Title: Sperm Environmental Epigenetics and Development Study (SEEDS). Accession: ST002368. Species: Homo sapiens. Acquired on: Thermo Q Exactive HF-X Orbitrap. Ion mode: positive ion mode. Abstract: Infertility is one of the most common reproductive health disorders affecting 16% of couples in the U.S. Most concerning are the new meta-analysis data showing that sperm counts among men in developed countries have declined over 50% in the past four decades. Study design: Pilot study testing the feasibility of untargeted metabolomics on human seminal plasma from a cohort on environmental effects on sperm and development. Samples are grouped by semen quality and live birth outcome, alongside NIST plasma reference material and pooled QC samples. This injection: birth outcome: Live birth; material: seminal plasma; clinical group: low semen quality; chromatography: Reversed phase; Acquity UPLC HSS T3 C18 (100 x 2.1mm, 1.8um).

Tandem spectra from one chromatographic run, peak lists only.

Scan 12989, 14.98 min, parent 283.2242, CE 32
55.0548:3 57.0699:9 67.0541:4 69.0697:9 71.0854:5 79.0541:3 80.9480:3 81.0697:7 83.0856:7 84.9596:9 85.1010:4 86.9663:3 93.0704:4 95.0853:11 97.1011:5 109.1012:8 111.0817:3 123.1162:5 135.1175:8 149.1313:3 196.1452:3 251.1782:4 255.8848:4 265.2546:4 283.2222:100

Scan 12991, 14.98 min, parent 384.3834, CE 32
57.0704:4 69.0455:2 71.0859:3 72.0812:5 80.9480:4 100.1122:46 118.1228:7 311.2944:56 366.1833:14 384.3884:100

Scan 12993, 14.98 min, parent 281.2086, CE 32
57.0703:18 71.0856:12 80.9477:17 81.0697:14 82.9446:10 83.0853:11 84.9598:13 95.0858:13 109.1021:13 165.0902:22 180.8880:29 202.8961:15 208.8825:33 218.9990:17 226.8912:20 234.9255:12 238.8951:15 281.2075:100

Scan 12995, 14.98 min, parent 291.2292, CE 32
51.9408:23 84.9379:19 95.0842:16 176.0826:31 190.8744:19 201.8656:21 202.8740:31 208.8853:40 218.8665:100 219.8741:29 220.8840:60 249.1847:67 259.1167:32 263.8328:39

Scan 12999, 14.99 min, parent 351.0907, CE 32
67.9351:8 80.9478:8 84.9376:9 120.8329:6 184.8664:8 200.8585:7 201.8654:12 202.8731:71 203.8798:9 218.8679:62 219.8758:11 220.8840:67 230.8691:10 234.8980:13 242.9054:7 258.8629:15 274.9801:22 286.9299:9 304.9429:64 305.9451:7 319.2237:23 322.9556:100 323.9488:7 329.3696:6 333.2428:16 336.9406:9 340.9645:10 351.0916:61

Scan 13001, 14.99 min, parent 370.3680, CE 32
311.2943:100 370.3661:59

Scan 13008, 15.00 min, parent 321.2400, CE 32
80.9471:51 188.8786:40 204.8740:82 206.8885:68 220.8682:46 222.8833:95 233.0673:44 277.0991:47 279.1496:39 289.1759:84 303.2359:52 306.9407:100

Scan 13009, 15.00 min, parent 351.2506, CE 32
80.9478:16 84.9375:9 97.9298:6 164.9179:7 200.8572:11 201.8658:17 202.8735:82 203.8763:16 216.8902:11 218.8681:74 219.8257:7 219.8728:16 220.8839:76 258.8619:14 272.9811:8 274.9792:19 286.9324:8 302.7986:9 304.9416:68 305.9475:7 310.3602:7 319.2191:26 322.9557:100 323.9509:10 336.9584:14 337.9475:9 340.9615:12

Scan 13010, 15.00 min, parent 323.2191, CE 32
57.0704:7 72.9372:33 80.9478:16 84.9374:25 102.9483:11 118.9440:9 137.0576:6 144.9953:11 153.0523:7 190.8727:41 191.8786:9 202.8733:16 206.8672:34 208.8839:100 216.8752:7 218.8668:47 220.8840:24 222.9018:8 224.8769:17 226.8938:9 234.8590:10 236.8782:11 248.8758:17 260.8813:8 277.0950:14 290.9238:21 291.1876:7 308.9341:80

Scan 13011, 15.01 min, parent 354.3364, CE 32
69.0700:60 71.0044:36 71.0854:33 73.0466:56 80.9481:47 81.0702:45 82.0449:37 83.0858:100 95.0852:55 97.1010:89 109.1007:42 111.1168:71 169.1729:37 285.0085:84

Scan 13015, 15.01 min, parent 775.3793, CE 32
228.9042:22 291.8039:35 302.8001:53 308.8078:24 377.8780:25 439.9129:100 453.9238:28 536.1072:26 598.8910:72

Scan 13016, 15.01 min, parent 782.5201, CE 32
80.9481:7 85.9982:5 95.0853:7 105.0698:6 123.0804:18 132.1007:6 173.0981:7 267.1717:6 438.9091:6 446.2974:7 448.3002:20 465.3362:9 633.3971:9 764.5086:15 782.5218:100

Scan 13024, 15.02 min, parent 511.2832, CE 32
142.9387:100 511.2816:3

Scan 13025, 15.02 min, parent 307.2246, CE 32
55.9353:23 72.9376:30 80.9479:72 84.9371:26 84.9594:38 95.0225:20 113.9517:29 197.9808:23 202.8737:89 203.8744:41 205.8864:27 206.8888:30 218.8687:67 220.8807:100 221.8778:34 222.8832:46 278.8539:75

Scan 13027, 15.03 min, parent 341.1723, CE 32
309.2059:2 341.1721:100

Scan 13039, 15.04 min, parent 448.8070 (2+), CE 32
69.0697:14 81.0706:12 98.5473:12 119.0854:10 132.0117:30 133.7300:10 407.2924:18 425.3028:26 430.3030:15 439.2970:39 439.8017:17 440.3156:12 448.8041:100

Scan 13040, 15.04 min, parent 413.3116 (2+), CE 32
61.3418:8 64.8157:8 72.3095:8 72.7602:8 80.9475:12 86.0973:10 91.0538:26 93.0685:12 94.8295:8 103.3079:9 104.1057:8 162.9466:13 171.0047:22 180.9573:22 189.0152:26 222.6554:9 243.6360:11 264.2680:14 301.1406:100 321.2077:13 339.2232:15 357.2337:12 404.3077:61 404.8030:14 410.8180:9

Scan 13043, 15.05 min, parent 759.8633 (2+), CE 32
291.8065:7 297.8138:4 303.8059:5 307.8024:6 331.7969:5 377.8773:4 397.9048:6 405.8760:12 406.8779:4 423.8837:4 435.9211:11 437.9188:6 439.9160:30 440.9186:6 453.9262:11 512.8516:4 536.8582:4 538.8699:5 556.8908:4 584.9006:7 596.8971:17 597.8985:10 598.8913:100 599.8922:30 600.8881:7 612.8965:5 757.8669:21 920.8354:9

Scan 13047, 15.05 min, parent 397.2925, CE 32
80.9476:1 239.0381:1 257.0480:1 313.1129:1 338.3094:1 387.1842:1 397.2927:100

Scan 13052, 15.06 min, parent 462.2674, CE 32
67.0545:33 79.0544:60 80.9475:48 81.0702:40 91.0546:72 93.0702:51 95.0857:41 105.0697:54 107.0868:43 117.0698:60 119.0870:31 122.0275:100 129.0700:61 131.0860:63 143.0873:58 145.1017:48 157.1012:41 159.1179:67 197.1320:27 229.0606:26 397.4115:29 462.2727:81

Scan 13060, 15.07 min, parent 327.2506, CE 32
80.9481:10 98.9842:59 109.0263:25 112.0417:2 139.0743:3 159.0088:11 174.9923:18 292.9597:3 298.9536:3 313.2051:3 327.2472:100

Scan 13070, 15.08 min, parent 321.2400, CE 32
80.9479:58 82.9432:36 204.8737:66 206.8882:61 220.8667:36 222.8842:78 277.1010:35 289.1788:73 303.2299:93 306.9426:100

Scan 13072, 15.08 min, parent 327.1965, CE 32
80.9479:13 82.9445:3 89.0595:4 98.9843:100 109.0262:25 159.0086:9 159.0801:4 174.9923:26 215.1439:5 251.0000:4 292.9642:4 313.2027:9

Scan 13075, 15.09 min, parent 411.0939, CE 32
80.9480:4 218.9716:3 411.0931:100

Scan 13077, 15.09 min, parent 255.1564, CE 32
57.0706:9 80.9479:19 84.9598:100 98.9840:6 139.0734:15 146.9786:11 164.9881:21 166.9465:9 168.9263:7 183.0002:8 186.9349:11 190.9700:11 195.0008:21 196.9544:21 203.9389:5 208.9789:38 211.0264:7 212.9460:6 213.0102:46 222.9936:54 225.0460:8 226.9890:26 227.0313:8 231.0205:8 240.9388:10 241.0053:33 241.0490:12 241.9946:7

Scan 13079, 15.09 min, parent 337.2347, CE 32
67.9349:14 80.9477:11 84.9376:9 99.0801:8 120.9486:8 189.0075:10 190.8735:15 201.8669:18 202.8729:66 203.8802:18 205.0186:8 208.8842:19 216.8883:9 218.8673:100 219.8737:23 220.8847:71 230.8657:10 234.9016:12 242.9050:13 258.8622:18 290.9653:45 305.2497:13 308.8963:19 308.9243:11 308.9787:51 319.2027:14 322.9218:15 337.2301:81

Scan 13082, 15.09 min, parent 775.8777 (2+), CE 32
291.8061:11 295.8024:8 397.9051:13 405.8717:12 435.9182:11 437.9155:13 439.9160:78 440.9155:16 453.9216:19 584.9102:17 585.8992:10 596.8897:18 597.8886:8 598.8928:100 599.8943:45 600.8894:21 612.8777:12 613.9031:9 743.8699:12 755.8581:11 757.8682:45 758.8536:19 759.8565:11 761.8538:9 916.8380:10 918.8389:11 920.8243:13 1079.8000:8

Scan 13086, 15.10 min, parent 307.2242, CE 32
69.0699:2 80.9471:6 84.9579:2 95.0850:2 114.8856:2 202.8706:6 204.8732:3 206.8877:3 218.8667:4 220.8844:9 221.8787:3 222.8820:5 278.8475:5 292.9626:2 307.2210:100

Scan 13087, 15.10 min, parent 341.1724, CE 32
57.0701:75 71.0854:100 80.9468:63 138.8312:86 166.0106:67 312.9354:83 335.9385:75

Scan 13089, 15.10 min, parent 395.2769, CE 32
395.2773:100

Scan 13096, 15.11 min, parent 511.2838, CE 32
80.9477:4 142.9387:100 142.9644:4 511.2762:5

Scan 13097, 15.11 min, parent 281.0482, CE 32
57.0700:57 67.0540:43 69.0698:32 71.0859:55 75.0786:29 80.9477:48 81.0696:91 82.9441:27 83.0852:36 95.0858:100 97.1003:69 99.0452:39 109.1012:63 119.0856:33 133.1005:40 135.1150:43 165.0903:51 180.8890:62 197.8890:31 208.8838:75 226.8892:63 245.2243:53 263.2314:50 281.0481:42

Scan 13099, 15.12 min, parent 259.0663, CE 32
80.9480:10 82.9452:10 84.9597:31 129.0185:63 139.0744:8 147.1190:7 167.0221:7 168.9252:8 170.1188:6 175.1463:7 185.0290:25 185.0823:10 194.8695:6 197.0297:11 201.0262:6 203.9386:7 212.9463:47 213.9602:8 215.0400:92 218.8687:27 219.8764:10 220.8831:12 220.9297:6 227.0525:13 230.9587:26 231.0393:11 244.9320:9 245.0506:100

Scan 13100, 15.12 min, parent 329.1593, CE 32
72.9377:4 80.9479:6 84.9596:3 98.9843:68 129.0187:33 139.0038:11 157.0142:12 171.0818:6 174.9930:10 176.9895:5 185.0823:10 187.1118:100 187.1497:5 199.1126:6 213.1284:9 227.1449:8 269.1882:12 282.9350:4 294.9548:4

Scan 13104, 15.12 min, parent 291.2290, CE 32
67.9349:10 77.9028:9 84.9377:14 128.0392:8 132.9956:12 160.9900:9 164.9232:10 172.9915:10 175.0064:22 176.0803:15 176.9847:25 191.0004:22 202.8730:11 208.8829:22 218.8680:71 219.8737:23 220.8839:25 249.1852:29 259.1151:25 263.8265:15 277.1155:13 291.2266:100

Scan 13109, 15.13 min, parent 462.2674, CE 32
80.9482:100 90.9121:78 97.0262:77 144.0860:87

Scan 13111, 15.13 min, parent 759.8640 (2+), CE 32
273.7961:4 291.8051:6 303.8045:4 307.8017:5 331.7986:4 377.8801:4 380.7396:4 397.9030:4 405.8755:12 423.8871:5 435.9209:10 437.9155:4 439.9162:26 440.9199:5 453.9285:12 538.8705:6 556.8836:5 584.9031:8 596.8959:17 597.8997:8 598.8912:100 599.8920:30 600.8932:7 612.9001:5 757.8636:19 918.8434:4 920.8390:12 921.8165:4

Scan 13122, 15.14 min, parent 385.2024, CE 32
66.0709:19 80.9480:54 82.9451:22 100.1119:99 149.9887:21 167.0396:17 170.9934:28 189.0085:32 266.9874:22 269.0681:22 302.8042:31 311.2938:100 313.1832:33 353.1694:48 371.1766:94

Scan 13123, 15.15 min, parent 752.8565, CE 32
153.1570:37 302.7956:56 439.9120:100 598.8835:54

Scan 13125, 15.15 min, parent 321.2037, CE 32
116.9844:18 131.0003:25 143.0015:17 145.0162:25 153.0221:7 156.9804:12 158.9949:37 167.0381:11 170.9956:23 173.0108:47 174.9892:52 177.0056:24 185.0128:11 187.0275:12 189.0048:38 191.0233:8 203.0229:8 204.8755:7 222.8854:11 245.0697:8 257.1080:12 273.1041:8 275.1159:91 279.1871:8 289.1276:8 293.1267:100 303.2300:40 307.1464:11

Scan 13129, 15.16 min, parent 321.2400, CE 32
116.9854:2 131.0018:2 143.0014:2 145.0184:3 155.0370:1 156.9826:1 158.9943:4 167.0376:1 170.9969:2 173.0116:4 174.9897:5 177.0076:3 185.0130:2 187.0288:2 189.0047:4 191.0218:1 203.0242:1 204.8747:1 220.8825:1 222.8863:2 257.1081:1 275.1154:10 289.1870:1 293.1253:11 303.2292:7 306.9455:2 311.1362:2 321.2426:100

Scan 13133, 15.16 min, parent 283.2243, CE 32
57.0699:1 69.0696:1 81.0695:1 83.0854:1 84.9591:1 95.0846:1 109.1001:1 121.1013:1 123.1171:1 135.1154:1 149.1314:1 247.2417:1 265.2500:1 283.2225:100

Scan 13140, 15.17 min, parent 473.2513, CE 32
80.9477:12 123.0439:10 147.0482:11 163.0005:19 199.0215:100 255.0520:10 297.2050:12 464.2933:11

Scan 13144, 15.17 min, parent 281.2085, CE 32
50.9524:34 57.0704:64 80.9487:64 81.0697:63 84.9601:84 90.9046:40 93.8972:39 95.0854:57 97.1013:40 99.0442:98 121.1020:58 165.0924:87 180.8885:93 202.8998:44 208.8840:100 222.9014:49 224.8823:71 225.8873:79 226.8940:49

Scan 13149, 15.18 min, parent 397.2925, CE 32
62.0376:1 69.0448:1 80.9480:1 91.0546:1 95.0140:1 120.9516:1 245.1253:1 302.7948:1 342.1639:1 397.2936:100

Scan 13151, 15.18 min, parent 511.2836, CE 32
142.9387:100 511.2840:5

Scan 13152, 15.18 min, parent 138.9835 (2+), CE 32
111.5060:100

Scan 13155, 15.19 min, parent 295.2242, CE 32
57.0698:23 72.9371:29 80.9481:18 84.9598:24 91.9404:15 164.9205:22 190.8730:42 195.8760:21 208.8838:75 213.8857:31 218.8662:37 222.8902:15 224.8769:19 225.8882:24 226.8933:24 230.8039:17 236.8781:81 248.9037:28 250.8944:60 251.8649:24 254.8892:47 266.8241:100 267.8226:18 268.9032:44 277.2179:44 281.9120:32

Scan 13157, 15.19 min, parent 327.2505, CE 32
56.9142:1 62.9358:1 80.9481:4 82.9448:1 89.0600:1 95.0843:1 98.9842:31 174.9924:8 175.1142:1 201.8707:1 298.7539:1 313.2058:2 327.2518:100

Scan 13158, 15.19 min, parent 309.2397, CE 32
55.9344:18 72.9373:61 80.9477:33 84.9374:20 84.9595:17 90.0430:12 95.0848:13 102.9478:13 111.0409:24 144.1416:13 190.8734:67 191.8785:15 206.8665:38 207.8724:15 208.8837:100 218.8675:23 221.1497:48 224.8772:28 236.8766:33 262.8922:54 276.9447:18 280.8408:17 294.9576:35

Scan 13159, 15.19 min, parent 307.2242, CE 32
67.9354:6 80.9477:7 84.0484:3 102.9478:3 182.1241:3 196.1631:4 202.8338:4 202.8721:9 203.8729:8 204.8778:4 206.8889:5 218.8646:8 219.8675:4 220.8802:17 221.8821:7 222.8825:9 260.8434:5 278.8490:8 307.2285:100
